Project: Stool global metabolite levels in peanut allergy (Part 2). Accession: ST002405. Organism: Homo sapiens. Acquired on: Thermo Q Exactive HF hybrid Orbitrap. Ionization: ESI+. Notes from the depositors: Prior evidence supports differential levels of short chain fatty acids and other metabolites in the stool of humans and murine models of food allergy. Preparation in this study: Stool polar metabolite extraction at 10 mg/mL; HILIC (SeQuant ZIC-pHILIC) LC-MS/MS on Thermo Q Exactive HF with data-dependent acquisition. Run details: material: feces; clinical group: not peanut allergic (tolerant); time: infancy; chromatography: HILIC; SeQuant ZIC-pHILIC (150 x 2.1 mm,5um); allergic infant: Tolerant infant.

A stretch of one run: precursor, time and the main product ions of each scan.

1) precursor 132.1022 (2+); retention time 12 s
m/z        rel. int.
=====================
69.0706    6
86.0972    100
86.3560    2
86.6504    2
87.0448    11
96.2181    2
114.0918   2
132.1024   17

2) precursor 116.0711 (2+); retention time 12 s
m/z        rel. int.
=====================
70.0660    100
116.0710   32

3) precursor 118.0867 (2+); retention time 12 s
m/z        rel. int.
=====================
55.0552    29
56.0504    14
58.0662    2
58.9332    2
72.0816    100
75.8099    2
77.9406    2
79.1404    3
79.1837    2
79.2296    2
79.2388    2
79.2438    2
82.6956    2
83.0500    7
86.4954    3
90.5692    2
100.0764   11
101.0603   31
110.0921   2
118.0867   11
121.7778   2

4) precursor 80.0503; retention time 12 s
m/z        rel. int.
=====================
53.0396    1
80.0503    100

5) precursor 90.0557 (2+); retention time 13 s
m/z        rel. int.
=====================
70.0659    6
72.0816    100
73.0653    3
73.0850    8
79.2565    2
90.0556    7

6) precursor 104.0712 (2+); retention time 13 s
m/z        rel. int.
=====================
55.7517    3
58.0661    55
67.0770    3
69.0344    26
70.6982    3
72.7846    3
73.0043    3
75.9089    3
79.2482    4
79.2811    3
86.0607    38
86.3653    6
86.6178    3
87.0448    100
95.3142    4
99.9803    3
104.0709   23
107.8818   6
113.8313   3

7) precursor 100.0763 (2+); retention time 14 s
m/z        rel. int.
=====================
55.0552    6
56.0504    13
59.1708    1
60.7569    1
70.6950    1
72.0816    1
76.1153    1
77.9409    1
79.2514    1
79.2831    1
79.2930    1
79.2986    1
82.0659    5
82.8104    1
82.8553    1
83.0864    6
86.3605    1
86.6523    1
90.6801    1
95.1168    1
95.1237    1
96.2218    1
100.0763   100
104.8634   1
107.8744   1

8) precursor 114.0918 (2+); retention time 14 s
m/z        rel. int.
=====================
55.0553    1
58.9364    1
59.0256    1
68.0504    1
69.0706    5
70.5428    1
72.0814    1
73.4811    1
73.5462    1
76.6401    1
76.6770    1
76.7095    1
79.0550    5
79.9576    1
80.0114    1
80.0510    1
80.0808    1
80.1133    1
83.5380    1
83.5535    1
83.6056    1
86.0607    1
86.0718    2
86.3635    1
87.3911    1
87.4472    1
87.4528    1
90.6053    1
91.5887    1
95.9766    1
96.0815    5
96.2291    1
97.0658    1
99.5397    1
114.0918   100
131.2129   1

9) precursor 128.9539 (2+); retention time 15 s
m/z        rel. int.
=====================
50.8660    2
54.1259    2
56.7655    2
57.7205    2
58.9354    4
62.9826    24
73.0118    3
73.0339    2
76.1258    2
76.1302    2
79.4744    3
79.4940    2
79.5005    3
79.5083    2
79.5259    3
83.0179    2
83.0443    2
83.0988    2
86.3601    3
86.8595    2
86.9978    2
91.0916    2
95.3553    3
95.3653    3
115.5079   2
121.7850   2
122.7989   2
128.9538   100
137.3012   2

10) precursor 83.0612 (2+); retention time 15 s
m/z        rel. int.
=====================
71.0392    4
72.7345    4
72.8390    5
72.8747    4
75.9382    5
75.9670    5
76.0107    4
77.9415    6
79.2434    6
79.2762    6
79.2811    4
79.3025    6
79.3072    6
79.3133    6
83.0611    100
86.6055    5
86.6109    6
86.6782    7
86.6913    6
90.7203    4
90.7582    6
95.0495    5
95.1335    4
96.2254    7
99.7422    6
99.7890    5
99.8327    5

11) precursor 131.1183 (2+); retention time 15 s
m/z        rel. int.
=====================
54.1248    4
54.9424    4
58.9360    5
66.5463    5
70.4315    5
70.6928    6
70.6976    5
72.0453    8
72.0816    49
73.2887    5
76.5554    6
77.8293    5
77.9430    5
79.7716    5
79.7975    5
79.9211    6
79.9441    6
79.9967    6
83.1982    4
83.3549    6
83.4605    5
83.5135    5
87.3274    6
87.3540    8
88.0764    11
95.7128    5
95.7622    6
95.7718    6
100.4729   5
107.8801   6
114.0918   81
121.7833   5
131.1182   100

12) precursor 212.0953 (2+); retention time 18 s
m/z        rel. int.
=====================
58.0661    6
67.1280    1
70.0660    2
72.0815    4
72.7924    1
72.8231    1
77.9426    1
79.2714    1
79.2774    1
79.2965    1
79.3014    1
82.8093    1
82.8191    1
82.8616    1
82.8673    1
86.5791    1
86.6738    1
86.6800    1
88.0762    1
90.0921    1
90.7540    1
98.0607    1
99.7788    1
107.8781   1
110.3306   1
115.9238   1
116.1768   1
121.7808   1
123.0115   1
125.0716   1
145.1547   1
195.0772   4
195.1127   12
212.0954   100
216.5078   1
218.5875   1

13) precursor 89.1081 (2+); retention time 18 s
m/z        rel. int.
=====================
72.0452    8
72.0816    100

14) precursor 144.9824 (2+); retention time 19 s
m/z        rel. int.
=====================
58.9360    3
62.9300    52
70.5329    3
73.3827    3
73.4612    3
73.4755    3
73.4979    3
73.5033    3
73.5332    3
76.6145    3
76.6354    3
76.6654    3
79.8989    4
80.0042    4
80.0302    3
80.0358    4
83.4874    4
83.5059    3
83.5999    4
83.6275    4
86.0975    13
86.3593    3
87.3115    4
87.3612    4
87.4432    5
87.4731    3
91.4705    3
95.9227    3
95.9714    3
100.6093   3
100.7113   3
121.9666   100
128.1075   17
140.3349   3
144.9821   18
153.9419   3

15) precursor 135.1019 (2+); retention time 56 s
m/z        rel. int.
=====================
53.1894    18
53.4208    19
54.5155    19
58.9367    21
61.9157    27
72.7606    19
73.0655    100
75.8366    31
75.8956    25
79.1969    27
79.2016    23
79.2255    29
79.2311    27
79.2602    23
79.2914    24
79.3377    23
82.5885    20
82.7252    26
82.7300    24
82.7608    25
82.7664    30
82.7919    35
82.7980    22
86.3633    27
86.4898    24
86.5649    21
86.5708    31
86.5984    26
96.2243    27
99.7849    23
100.5351   24
110.1898   21
131.5296   24
153.4142   24
153.4294   36

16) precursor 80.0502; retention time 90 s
m/z        rel. int.
=====================
53.0395    2
80.0503    100

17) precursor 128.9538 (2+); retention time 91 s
m/z        rel. int.
=====================
54.1266    1
58.9381    1
61.9748    2
62.0509    1
62.9826    21
64.4159    2
66.6764    2
71.8315    2
77.9445    2
78.0736    2
78.1326    2
78.1528    2
78.1883    2
78.1933    2
78.2221    1
81.5827    2
81.6269    1
81.7056    2
85.3290    2
85.3341    2
85.3964    2
85.4652    2
85.4976    2
86.3629    2
89.5201    2
89.5551    2
93.6625    1
93.8019    2
93.8391    1
98.3128    2
103.3345   2
107.8805   2
120.7215   2
128.9538   100
131.6129   2
139.8556   2

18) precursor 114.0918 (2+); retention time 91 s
m/z        rel. int.
=====================
54.1274    1
69.0707    5
69.3137    1
70.6953    1
78.5514    1
78.6136    1
78.7039    1
78.7255    1
79.0548    7
82.2403    1
82.6319    1
85.8688    1
85.9584    1
93.2461    1
94.3307    1
96.0814    4
109.2940   1
114.0917   100
124.3358   1
131.0283   1

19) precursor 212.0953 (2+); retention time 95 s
m/z        rel. int.
=====================
58.0660    5
59.0499    1
70.0660    1
70.6985    1
72.0817    4
77.9429    1
78.0185    1
85.2036    1
85.2510    1
85.2695    1
85.2751    1
85.3532    1
88.0762    1
90.0922    3
123.0116   2
131.6634   1
168.0690   1
195.1120   1
212.0954   100
217.6438   1

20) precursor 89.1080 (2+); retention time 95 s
m/z        rel. int.
=====================
72.0453    4
72.0816    100

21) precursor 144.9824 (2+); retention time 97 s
m/z        rel. int.
=====================
50.9861    3
54.0297    2
62.9299    48
72.0745    3
75.1453    3
77.9406    3
78.3943    3
78.4090    3
78.4453    3
78.4507    4
78.4802    4
78.5167    3
78.5315    2
78.5388    3
78.6218    3
82.0224    3
85.6920    3
85.6976    4
85.7129    3
85.7334    3
85.7400    4
85.7738    4
86.0977    3
86.3615    3
89.7722    3
89.8198    2
89.8591    3
94.0943    3
96.6877    2
103.9562   3
121.9666   100
131.3063   3
144.9829   14
153.1513   4
153.1678   3
163.8754   3

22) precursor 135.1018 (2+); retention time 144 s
m/z        rel. int.
=====================
54.9836    21
55.8460    21
58.9375    22
70.6972    26
73.0658    100
75.3330    33
78.4993    25
78.5811    22
78.6131    28
78.6354    24
78.6416    32
82.0536    30
82.0602    26
82.1731    27
82.1782    29
82.2196    29
85.8838    28
85.9459    33
85.9703    24
86.3635    29
89.9264    27
90.0068    31
94.3031    27
94.3413    28
109.9274   24
115.1423   24
121.5246   28
131.4373   23
153.3119   30

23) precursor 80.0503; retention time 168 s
m/z        rel. int.
=====================
53.0396    2
80.0503    100

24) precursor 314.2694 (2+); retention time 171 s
m/z        rel. int.
=====================
55.0551    6
67.0551    14
69.0707    8
79.0551    6
81.0706    14
83.0498    2
91.0550    2
93.0705    6
95.0862    13
97.0653    2
97.1018    2
107.0864   2
109.1018   9
121.1018   6
123.1171   6
132.1022   2
137.1327   3
139.1121   5
203.1277   5
209.1541   2
243.2122   4
251.2378   2
261.2216   7
279.2321   100
297.2425   17

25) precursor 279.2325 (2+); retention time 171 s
m/z        rel. int.
=====================
55.0551    8
65.0394    3
67.0551    45
69.0707    11
71.0863    2
79.0550    13
81.0706    42
83.0499    3
83.0863    3
91.0550    5
93.0706    9
95.0861    40
97.1018    3
99.0808    3
105.0703   3
107.0860   5
109.1016   24
119.0860   3
121.1015   7
123.1171   15
131.0860   4
133.1015   3
135.1169   5
137.1326   6
139.1117   5
147.1165   4
149.0237   8
149.1330   3
151.1485   3
161.1328   3
173.1327   4
195.1378   2
209.1541   3
243.2107   5
261.2216   12
279.2320   100

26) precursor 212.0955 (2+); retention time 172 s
m/z        rel. int.
=====================
58.0661    5
69.4977    1
72.0814    4
72.4215    1
75.4823    1
75.5341    1
75.5383    1
75.5924    1
77.9429    1
78.7928    1
78.8004    1
78.8509    1
78.8559    1
78.8606    1
78.8713    1
78.8826    1
82.3200    1
82.3910    1
82.3967    1
82.4019    1
86.1872    1
86.2257    1
88.0761    1
90.0921    3
90.2572    1
107.8784   1
123.0112   2
168.0688   1
212.0954   100

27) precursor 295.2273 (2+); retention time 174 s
m/z        rel. int.
=====================
55.0552    13
57.0708    6
67.0551    25
69.0706    10
71.0863    10
79.0551    17
81.0707    22
83.0864    7
85.0656    5
91.0547    14
93.0705    16
95.0500    5
95.0861    15
97.1019    6
99.0810    12
105.0705   6
107.0861   10
109.1017   9
119.0857   7
121.1018   12
125.0968   5
133.1013   8
135.1171   12
137.0969   10
147.1172   6
149.1324   7
151.1121   13
161.1328   9
163.1125   5
179.1430   24
231.2114   5
241.1958   6
259.2061   12
263.2383   6
277.2162   100
295.2271   47

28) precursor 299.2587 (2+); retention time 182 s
m/z        rel. int.
=====================
55.0551    70
57.0708    40
67.0553    52
69.0707    100
71.0865    31
79.0550    30
81.0707    74
83.0863    79
85.5402    9
85.5688    9
91.0549    12
93.0706    20
93.9117    9
95.0861    47
97.1017    76
105.0705   12
107.0860   12
109.1019   29
111.1173   54
121.1016   9
123.1175   26
125.1331   13
133.1014   12
135.1176   8
139.1487   10
141.1279   22
147.1171   12
161.1331   20
163.1480   11
175.1490   10
179.1431   10
193.1594   9
245.2260   70
263.2372   90
281.2456   35
299.2620   60

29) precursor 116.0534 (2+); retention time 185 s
m/z        rel. int.
=====================
59.9911    87
70.0660    26
74.8459    2
77.9424    2
78.1122    3
78.1365    3
81.6226    2
81.6487    3
85.3701    2
85.3756    3
85.4032    2
88.0223    100
89.3939    2
96.2204    2
103.3011   2
116.0538   11
131.7509   3

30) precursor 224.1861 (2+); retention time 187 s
m/z        rel. int.
=====================
57.0344    2
59.0500    19
73.0656    100
117.0913   8
131.1069   32
137.0598   5
207.1597   18
